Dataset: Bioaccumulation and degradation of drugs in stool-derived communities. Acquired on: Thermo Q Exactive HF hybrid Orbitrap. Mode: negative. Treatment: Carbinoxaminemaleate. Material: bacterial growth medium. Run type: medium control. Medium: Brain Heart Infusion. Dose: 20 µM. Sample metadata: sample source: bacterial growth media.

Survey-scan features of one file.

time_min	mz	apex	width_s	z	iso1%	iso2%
3.00	540.171	1.5e5	3	-	-	-
3.01	317.147	4.7e5	3	1	16	-
3.01	404.143	3.5e5	2	1	18	-
3.01	374.132	3.3e5	3	1	14	-
3.01	361.045	2.9e5	3	-	-	-
3.01	610.060	1.8e5	2	-	-	-
3.01	386.277	1.5e5	5	-	-	-
3.01	414.284	1.5e5	4	-	-	-
3.01	381.115	1.3e5	3	-	-	-
3.01	302.147	8.7e5	2	1	9	9
3.01	335.157	7.4e5	3	1	12	-
3.01	230.126	6.5e5	3	-	-	-
3.01	268.105	3.6e5	3	-	-	-
3.01	217.119	2.9e5	6	-	-	-
3.01	521.739	2.8e5	3	2	46	-
3.01	161.093	2.5e5	3	-	-	-
3.01	304.526	2.0e5	3	-	-	-
3.01	487.210	1.6e5	3	2	45	-
3.01	336.042	1.6e5	2	-	-	-
3.01	473.092	1.3e5	3	-	-	-
3.02	269.089	6.7e5	3	1	11	-
3.02	273.157	5.6e5	3	1	15	-
3.02	324.529	4.5e5	3	2	25	-
3.02	144.923	3.2e5	10	-	-	-
3.02	191.009	3.2e5	8	-	-	-
3.02	303.167	2.7e5	3	-	-	-
3.02	652.344	2.3e5	3	1	40	-
3.02	359.169	2.0e5	3	-	-	-
3.02	228.062	1.7e5	3	-	-	-
3.02	513.124	1.6e5	3	-	-	-
3.02	569.684	1.6e5	3	2	49	-
3.02	650.066	1.5e5	2	-	-	-
3.03	549.217	1.5e6	2	1	20	5
3.03	301.163	7.0e5	2	1	10	-
3.03	260.137	5.8e5	3	-	-	-
3.03	395.241	4.1e5	2	1	20	-
3.03	203.103	3.9e5	3	-	-	-
3.03	589.280	3.6e5	3	2	38	-
3.03	620.217	1.8e5	2	-	-	-
3.03	477.148	1.6e5	3	-	-	-
3.03	616.295	1.4e5	3	-	-	-
3.04	333.059	8.0e5	2	-	-	-
3.04	288.132	4.9e5	3	-	-	-
3.04	191.029	3.1e5	7	-	-	-
3.04	184.001	2.6e5	3	-	-	-
3.04	287.147	2.2e5	3	-	-	-
3.04	333.178	1.6e5	3	-	-	-
3.04	854.778	1.4e5	3	2	76	-
3.04	85.028	1.3e5	15	-	-	-
3.04	242.115	1.3e5	2	-	-	-
3.04	402.200	9.5e5	2	1	14	-
3.04	259.141	7.7e5	2	1	11	-
3.04	621.201	7.2e5	2	1	19	-
3.04	515.320	4.5e5	2	1	19	-
3.04	361.173	4.1e5	3	1	15	-
3.04	360.189	2.1e5	3	-	-	-
3.04	405.127	1.7e5	5	-	-	-
3.04	319.037	1.5e5	2	-	-	-
3.04	354.062	1.4e5	2	-	-	-
3.04	289.152	1.3e5	3	-	-	-
3.04	352.108	1.3e5	3	-	-	-
3.05	307.151	1.3e6	4	1	12	-
3.05	549.181	5.7e5	2	1	19	-
3.05	389.168	2.7e5	3	-	-	-
3.05	564.180	2.1e5	3	-	-	-
3.05	606.075	2.0e5	3	-	-	-
3.05	304.034	1.4e5	2	-	-	-
3.06	578.689	3.8e5	3	2	75	-
3.06	324.037	3.3e5	2	2	27	-
3.06	388.184	2.8e5	3	-	-	-
3.06	375.152	2.1e5	2	-	-	-
3.06	338.067	2.0e5	2	-	-	-
3.06	492.159	1.8e5	2	-	-	-
3.06	116.071	1.1e6	3	-	-	-
3.06	347.157	5.0e5	2	-	-	-
3.07	113.936	9.8e5	2	-	-	-
3.07	344.040	2.4e5	2	2	36	-
3.07	79.956	2.3e5	2	-	-	-
3.07	291.794	1.9e5	2	-	-	-
3.07	195.859	1.7e5	2	-	-	-
3.08	210.904	1.2e6	2	-	-	-
3.08	196.923	1.0e6	2	-	-	-
3.08	97.959	3.9e5	2	-	-	-
3.08	304.964	2.0e5	2	-	-	-
3.08	164.934	1.8e5	2	-	-	-
3.08	195.926	1.6e5	1	-	-	-
3.08	314.864	1.3e5	2	-	-	-
3.08	158.978	1.3e6	3	1	12	14
3.08	282.157	5.6e5	3	1	12	-
3.08	288.987	4.2e5	2	-	-	-
3.08	196.885	3.0e5	2	-	-	-
3.08	216.909	2.3e5	2	-	-	-
3.08	380.125	1.3e5	2	-	-	-
3.09	259.023	7.9e5	2	-	-	-
3.09	421.076	4.5e5	2	1	12	-
3.09	356.990	4.0e5	2	-	-	-
3.10	273.193	5.0e5	3	1	12	-
3.10	350.103	4.9e5	3	1	13	-
3.10	301.199	3.6e5	3	1	14	-
3.10	191.029	2.5e5	11	-	-	-
